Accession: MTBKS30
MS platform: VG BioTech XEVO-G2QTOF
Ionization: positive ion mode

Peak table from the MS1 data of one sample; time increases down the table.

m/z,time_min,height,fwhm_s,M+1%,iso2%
117.936,14.62,2.2e2,4,-,-
143.963,14.62,2.1e2,3,-,-
145.934,14.62,1.3e2,2,-,-
156.963,14.63,2.1e2,3,-,-
184.989,14.63,1.8e2,3,-,-
136.954,14.63,2.0e2,3,-,-
131.971,14.64,1.1e2,5,-,-
89.941,14.65,1.4e2,3,-,-
142.961,14.66,3.2e2,10,-,-
184.984,14.66,3.1e2,6,-,-
145.950,14.69,1.2e2,4,-,-
156.968,14.70,1.9e2,4,-,-
223.063,14.70,1.6e2,6,-,-
146.936,14.71,2.1e2,4,-,-
154.965,14.71,1.9e2,2,-,-
147.932,14.71,1.1e2,1,-,-
164.946,14.71,1.6e2,3,-,-
159.963,14.72,3.4e2,3,-,-
241.884,14.72,1.4e2,3,-,-
158.001,14.72,1.3e2,5,-,-
161.965,14.74,1.6e2,3,-,-
117.930,14.75,2.2e2,3,-,-
145.956,14.75,1.6e2,2,-,-
171.991,14.75,1.3e2,5,-,-
156.962,14.75,1.2e2,2,-,-
96.965,14.75,1.1e2,7,-,-
223.060,14.76,1.2e2,2,-,-
187.960,14.77,1.3e2,2,-,-
140.993,14.77,1.1e2,2,-,-
186.981,14.78,1.4e2,2,-,-
107.950,14.79,3.1e2,3,-,-
187.966,14.79,1.4e2,5,-,-
275.885,14.80,1.2e2,4,-,-
136.951,14.80,1.4e2,4,-,-
258.884,14.81,1.5e2,6,-,-
136.955,14.84,1.6e2,7,-,-
161.969,14.84,1.5e2,5,-,-
107.952,14.85,2.7e2,2,-,-
142.122,14.85,1.4e2,3,-,-
97.972,14.86,1.4e2,4,-,-
118.940,14.87,4.4e2,3,-,-
147.932,14.87,1.1e2,3,-,-
163.942,14.88,4.4e2,4,-,-
187.960,14.88,1.8e2,2,-,-
156.971,14.89,1.7e2,2,-,-
184.982,14.90,1.8e2,5,-,-
275.881,14.91,1.3e2,1,-,-
186.978,14.92,1.1e2,3,-,-
172.978,14.92,1.3e2,2,-,-
202.954,14.93,1.2e2,2,-,-
139.965,14.93,2.6e2,2,-,-
131.970,14.94,1.2e2,2,-,-
